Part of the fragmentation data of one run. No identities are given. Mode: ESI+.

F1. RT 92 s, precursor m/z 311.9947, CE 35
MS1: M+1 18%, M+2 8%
283.9766 [999]
245.9932 [564]
269.8785 [503]
248.0469 [281]
203.9035 [200]
247.0456 [112]
283.0281 [79]
206.0801 [78]
177.0116 [71]
211.1490 [55]
210.0853 [45]
249.1248 [41]
209.1074 [28]
182.1615 [25]
242.0697 [24]
208.1705 [24]
227.0160 [21]

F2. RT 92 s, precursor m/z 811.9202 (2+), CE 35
736.8073 [999]
737.5657 [556]
680.3328 [510]
788.5421 [248]
681.1104 [187]
1165.5991 [180]
722.9896 [171]
793.7173 [128]
666.2130 [114]
1066.5778 [87]
1222.6108 [74]
1166.7228 [57]
1164.5305 [57]
666.9083 [52]
1223.6438 [51]
802.6121 [49]
995.5765 [47]
1065.5906 [47]
1221.6498 [45]
794.6445 [42]
789.4619 [36]
1067.4473 [34]
728.9918 [25]
801.8361 [25]
994.5173 [24]
728.0992 [24]
996.4765 [24]
308.1388 [23]
1167.6985 [23]

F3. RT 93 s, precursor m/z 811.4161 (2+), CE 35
736.6989 [999]
680.1218 [515]
737.4139 [257]
1165.5239 [187]
788.5711 [162]
680.9986 [140]
1164.5355 [103]
666.5541 [98]
1222.5889 [91]
722.5862 [85]
787.9045 [78]
794.0532 [66]
793.1229 [61]
1066.5308 [61]
727.8918 [58]
665.7645 [57]
801.8589 [51]
723.3828 [51]
1065.4174 [51]
1221.5139 [45]
671.6071 [44]
308.2516 [32]
1223.4696 [32]
1166.6456 [30]
994.4419 [27]
456.3213 [25]
714.2729 [23]
789.2385 [23]
738.0730 [21]

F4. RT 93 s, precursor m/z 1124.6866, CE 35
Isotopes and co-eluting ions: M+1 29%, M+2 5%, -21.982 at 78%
1065.6704 [999]
1066.6224 [951]
1106.6470 [245]
1105.6736 [223]
994.5745 [80]
995.6348 [66]
1038.7439 [40]
1037.6094 [35]
863.5132 [35]
1095.7090 [35]
1096.6659 [31]
864.5027 [20]

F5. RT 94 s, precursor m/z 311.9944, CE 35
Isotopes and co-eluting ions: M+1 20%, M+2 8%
283.9921 [999]
246.0158 [624]
269.9653 [575]
248.0540 [337]
203.9643 [196]
247.1659 [171]
283.1385 [121]
206.0840 [95]
177.0702 [74]
210.0645 [70]
211.1711 [45]
249.1707 [40]
179.0208 [39]
242.0302 [33]
209.0609 [30]
282.0514 [29]
204.9836 [26]
269.0173 [25]
208.0802 [23]
227.1148 [22]

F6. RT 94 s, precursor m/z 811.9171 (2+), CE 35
736.9460 [999]
680.3029 [382]
1165.5803 [149]
681.0709 [137]
788.3536 [133]
723.0372 [128]
666.2495 [91]
793.6906 [84]
789.0330 [72]
802.2770 [67]
1164.5419 [66]
1222.5925 [61]
1066.4934 [58]
737.9658 [53]
1166.5818 [45]
728.1252 [42]
667.0287 [37]
1065.4917 [34]
1221.5820 [24]
995.4556 [23]
308.2461 [23]
1223.5615 [22]
1067.5591 [21]
994.4419 [20]

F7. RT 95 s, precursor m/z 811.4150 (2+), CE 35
736.9226 [999]
736.3046 [669]
680.4719 [515]
679.8418 [381]
737.5432 [280]
788.2046 [270]
666.1348 [231]
1164.5474 [219]
1165.6069 [210]
722.7586 [202]
793.3058 [122]
728.0115 [110]
1221.5488 [101]
1066.4604 [93]
1065.5325 [88]
1222.5125 [83]
1166.6353 [79]
801.6991 [72]
788.9742 [68]
794.2188 [67]
723.4988 [53]
308.2163 [51]
994.4721 [46]
995.5078 [37]
666.9727 [37]
1223.5747 [34]
681.5110 [34]
439.1516 [33]
780.5067 [31]
538.2979 [29]
456.3135 [27]
533.3673 [26]
1067.6116 [24]
609.1902 [23]
795.1217 [22]
421.2456 [22]

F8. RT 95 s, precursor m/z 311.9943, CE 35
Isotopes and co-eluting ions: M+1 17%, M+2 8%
284.0610 [999]
269.8928 [597]
246.0511 [589]
248.0152 [328]
203.9745 [211]
247.0914 [135]
283.2371 [102]
206.0452 [84]
211.1785 [72]
177.0457 [64]
210.1233 [54]
241.9953 [34]
209.2009 [33]
249.1240 [25]
227.0145 [23]
208.1986 [23]
218.0937 [20]

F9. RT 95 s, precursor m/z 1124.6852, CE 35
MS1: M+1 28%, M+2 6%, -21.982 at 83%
1066.6567 [999]
1065.6406 [803]
1106.5793 [273]
1105.6069 [158]
995.6577 [67]
994.5765 [51]
1038.6763 [36]
1096.7313 [32]
1037.6763 [31]
863.5470 [30]
1095.7019 [27]

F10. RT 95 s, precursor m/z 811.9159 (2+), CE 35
736.8125 [999]
680.6132 [601]
737.5172 [506]
788.5675 [245]
1165.5892 [181]
666.2610 [117]
722.8337 [107]
1164.6768 [96]
1166.5674 [94]
793.6168 [93]
802.2196 [76]
1066.4971 [76]
1222.5652 [73]
728.2656 [71]
723.5057 [68]
679.8305 [66]
789.4518 [49]
666.9432 [44]
794.4084 [44]
1223.5679 [43]
1065.4590 [40]
995.5270 [35]
1221.4852 [33]
1067.4329 [30]
994.6533 [27]
308.2250 [23]

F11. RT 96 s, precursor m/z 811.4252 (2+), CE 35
737.0066 [999]
736.3488 [755]
680.5065 [457]
679.8203 [374]
788.1291 [306]
1164.5671 [267]
722.7232 [201]
666.1277 [164]
1165.5670 [158]
1065.5597 [99]
793.2171 [99]
1221.5520 [92]
728.1115 [80]
994.5217 [77]
789.0088 [76]
801.8083 [75]
794.1221 [67]
1222.5049 [66]
1166.6648 [62]
1066.5001 [50]
666.9476 [38]
723.5300 [38]
308.2365 [36]
439.0542 [30]
995.5049 [29]
555.3099 [27]
681.7723 [24]
738.0248 [24]
456.2629 [23]
538.2352 [23]
727.3351 [21]

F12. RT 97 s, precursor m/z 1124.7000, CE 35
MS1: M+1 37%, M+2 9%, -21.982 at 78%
1066.6609 [999]
1065.7683 [325]
1106.6465 [270]
1105.7986 [84]
995.6384 [72]
1038.5508 [40]
1096.6672 [39]
1067.6265 [29]
994.6716 [27]

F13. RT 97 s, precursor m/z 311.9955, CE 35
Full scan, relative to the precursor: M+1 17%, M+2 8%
284.0158 [999]
245.9981 [587]
269.9247 [520]
248.0679 [322]
204.0241 [191]
247.0528 [136]
283.1670 [94]
206.0932 [79]
210.1141 [58]
176.8876 [53]
211.1077 [49]
249.1937 [47]
209.0870 [42]
242.0950 [42]
179.1306 [27]
182.0564 [23]
208.0400 [20]

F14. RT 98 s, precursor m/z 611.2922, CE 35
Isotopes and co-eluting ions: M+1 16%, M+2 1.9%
449.2627 [999]
398.2932 [906]
450.3040 [838]
399.2928 [573]
397.2682 [411]
448.2712 [339]
579.2962 [317]
578.2366 [212]
195.1898 [136]
366.2662 [133]
437.1664 [125]
369.2405 [97]
438.2201 [93]
436.2000 [93]
367.3102 [77]
365.2612 [73]
196.2197 [72]
370.2181 [57]
593.4311 [56]
368.2646 [55]
236.2412 [55]
237.2195 [39]
197.0656 [38]
224.2821 [30]
594.3857 [28]
435.2883 [27]
337.2219 [23]
405.2343 [21]
582.3329 [21]
334.2594 [20]

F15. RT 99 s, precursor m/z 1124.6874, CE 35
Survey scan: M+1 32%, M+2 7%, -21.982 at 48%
1066.6566 [999]
1065.6901 [535]
1106.5878 [285]
1105.5808 [105]
995.5604 [71]
994.5083 [44]
1038.6411 [41]
1096.6233 [38]
1037.6572 [23]

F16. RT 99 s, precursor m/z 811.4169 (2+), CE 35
737.0092 [999]
736.3388 [994]
680.1086 [904]
788.1044 [343]
1164.5593 [290]
666.1019 [230]
722.6508 [217]
1165.5554 [165]
793.5710 [150]
1065.5072 [125]
681.0357 [111]
1221.5560 [110]
728.1585 [90]
801.7151 [83]
1222.5590 [78]
788.9630 [78]
1066.5035 [74]
994.4463 [65]
792.8281 [52]
723.4549 [49]
308.2314 [47]
667.0370 [43]
1166.5381 [43]
727.4548 [32]
671.2663 [31]
456.2441 [30]
995.4725 [29]
626.3598 [25]
780.3834 [23]
682.3988 [23]
421.3017 [22]
794.7516 [22]
1223.5504 [22]
555.2843 [21]
1358.5588 [21]
439.2350 [21]

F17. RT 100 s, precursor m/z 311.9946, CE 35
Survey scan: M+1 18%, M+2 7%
283.9849 [999]
245.9966 [586]
270.0439 [528]
248.0355 [304]
204.0165 [195]
206.0567 [100]
247.0432 [74]
211.1186 [66]
177.1257 [65]
249.1030 [58]
210.1193 [49]
208.1852 [32]
242.0335 [29]
182.1973 [28]
179.1586 [26]
209.1834 [24]

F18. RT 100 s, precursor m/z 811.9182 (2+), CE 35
736.8093 [999]
737.5704 [552]
680.2664 [485]
788.6169 [264]
1165.5447 [199]
722.9985 [183]
666.2330 [146]
680.8720 [144]
794.0309 [118]
802.1607 [98]
1066.4862 [95]
1222.6206 [89]
667.0215 [81]
1166.5820 [78]
1164.5428 [70]
681.5413 [70]
728.1348 [63]
1067.5049 [45]
308.2092 [44]
1065.4763 [43]
789.5344 [42]
1221.4385 [38]
1223.6270 [34]
995.4109 [33]
793.1645 [29]
996.4818 [24]
724.0806 [24]
729.0876 [23]
439.0687 [22]
994.3998 [21]

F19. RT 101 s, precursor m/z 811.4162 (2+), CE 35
736.7640 [999]
680.1495 [470]
737.4670 [373]
666.3373 [187]
1165.5667 [164]
788.3143 [137]
680.9009 [136]
722.7394 [114]
793.6934 [108]
1164.5284 [104]
789.0576 [97]
1222.5977 [82]
1066.5261 [80]
728.0441 [47]
1221.5903 [47]
1065.5895 [45]
801.8743 [43]
723.5429 [41]
995.5239 [40]
1166.6250 [36]
1223.6204 [32]
794.5956 [28]
802.5472 [28]
538.1977 [26]
994.5347 [24]
308.2130 [22]
456.1627 [22]

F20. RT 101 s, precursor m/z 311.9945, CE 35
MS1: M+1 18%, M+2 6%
283.9969 [999]
246.0423 [611]
269.8835 [591]
248.0381 [318]
204.0715 [163]
247.0802 [150]
283.0214 [98]
206.0358 [84]
210.1414 [65]
177.0895 [61]
211.1603 [57]
249.1319 [51]
245.0373 [45]
209.1905 [30]
242.0916 [28]
179.0813 [27]
208.1608 [26]
227.0523 [24]
205.0935 [23]
182.0892 [23]
217.9055 [21]

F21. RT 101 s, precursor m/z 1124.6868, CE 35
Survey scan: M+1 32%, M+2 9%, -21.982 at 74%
1066.6029 [999]
1065.6582 [596]
1106.6561 [258]
1105.7128 [134]
995.6003 [79]
994.5299 [42]
1096.7344 [38]
1038.7166 [29]
1095.7084 [25]
1037.6621 [21]

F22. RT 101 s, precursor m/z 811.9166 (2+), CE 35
736.8608 [999]
680.3311 [466]
737.5568 [295]
788.5699 [219]
1165.5867 [160]
723.0594 [149]
681.0623 [135]
666.5969 [125]
1164.6250 [86]
794.0464 [80]
1222.6128 [77]
1066.4846 [73]
1166.5876 [58]
802.0959 [58]
793.2619 [43]
728.5876 [36]
1065.4889 [36]
665.8647 [30]
1221.6265 [29]
995.4988 [29]
1223.6289 [28]
727.8712 [27]
994.4727 [22]
308.2224 [22]
1067.5042 [20]

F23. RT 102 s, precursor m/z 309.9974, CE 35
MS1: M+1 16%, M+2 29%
281.9779 [999]
246.0887 [570]
267.9260 [521]
244.0316 [259]
203.9079 [178]
201.9943 [80]
245.0961 [72]
247.1687 [63]
177.1243 [59]
209.0970 [55]
208.0983 [45]
280.8838 [37]
210.1755 [31]
175.0986 [25]
225.0919 [23]
211.1462 [21]
240.0759 [20]

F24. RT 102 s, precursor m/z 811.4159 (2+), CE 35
736.6970 [999]
680.4747 [260]
679.8450 [207]
788.1511 [148]
1164.5435 [128]
722.6373 [84]
1165.6072 [79]
665.8389 [70]
793.6118 [64]
666.6043 [57]
1065.4845 [57]
1221.5597 [52]
994.4601 [39]
727.6783 [37]
1222.6060 [35]
1066.5015 [31]
801.9578 [30]
723.4841 [28]
789.0109 [23]
792.7941 [22]
308.3124 [20]

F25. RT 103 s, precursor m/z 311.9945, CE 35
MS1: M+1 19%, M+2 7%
284.0150 [999]
246.0052 [539]
269.9149 [507]
248.1820 [260]
204.0184 [184]
247.1819 [126]
206.0524 [110]
283.1537 [73]
211.1636 [69]
210.1644 [59]
177.1315 [54]
249.1208 [48]
241.9938 [29]
209.2134 [29]
227.0363 [28]
208.1605 [23]

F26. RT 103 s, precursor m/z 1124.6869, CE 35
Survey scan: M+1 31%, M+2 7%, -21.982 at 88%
1066.6260 [999]
1065.6267 [507]
1106.5833 [251]
1105.6586 [104]
995.6062 [70]
1096.6725 [35]
994.5558 [30]
1038.6370 [29]
1062.6708 [21]

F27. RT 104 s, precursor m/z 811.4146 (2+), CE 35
736.9836 [999]
680.1612 [617]
736.3146 [396]
788.1266 [197]
1164.4663 [173]
1165.4634 [172]
722.7367 [159]
680.9785 [135]
666.5606 [131]
1222.5432 [87]
1065.5315 [83]
1066.4436 [72]
665.8352 [66]
793.2043 [65]
793.8333 [61]
788.9982 [60]
727.6434 [58]
1166.6780 [53]
1221.5620 [53]
801.7224 [52]
994.4558 [46]
728.3810 [36]
723.5790 [34]
308.1883 [30]
456.1925 [28]
794.4929 [28]
995.4739 [28]
780.2635 [27]
671.3854 [26]
737.9693 [24]
609.2604 [23]

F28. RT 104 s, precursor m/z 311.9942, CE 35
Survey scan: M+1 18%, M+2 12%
284.0424 [999]
246.0674 [569]
269.9061 [565]
248.0359 [301]
203.9828 [195]
247.0875 [145]
283.2077 [127]
206.0425 [78]
210.1138 [67]
211.0940 [54]
176.9691 [50]
249.0085 [43]
209.1105 [37]
241.9301 [30]
245.0960 [28]
227.0185 [26]
179.1391 [25]
208.1505 [25]
182.1183 [24]
282.1691 [23]

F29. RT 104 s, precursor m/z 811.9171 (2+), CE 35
736.9006 [999]
680.7043 [500]
737.5482 [350]
788.5569 [245]
1165.5992 [174]
679.9833 [144]
666.3281 [130]
722.9023 [108]
793.7524 [99]
1164.5803 [76]
1066.5503 [75]
1222.5674 [69]
723.6011 [61]
1166.5780 [59]
802.2985 [54]
667.0869 [49]
1065.5474 [39]
728.0188 [38]
995.4788 [36]
1223.5950 [36]
728.6837 [32]
794.5804 [31]
1221.5654 [28]
1067.5306 [26]
308.2501 [22]
994.4308 [21]
789.4924 [21]

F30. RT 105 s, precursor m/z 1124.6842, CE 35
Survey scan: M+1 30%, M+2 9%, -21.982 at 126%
1066.5820 [999]
1065.6077 [579]
1106.5649 [260]
1105.5842 [117]
995.6755 [68]
1038.6091 [47]
1096.6405 [38]
994.7668 [37]
864.4291 [23]
1037.6381 [23]
1095.6587 [20]

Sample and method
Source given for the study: Brassica oleracea var. capitata
Acquired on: LTQ-FT (Thermo Fisher Scientific)
Sample: tissue: leaf; organism: Brassica oleracea var. capitata; cultivar: Kanroku
Study: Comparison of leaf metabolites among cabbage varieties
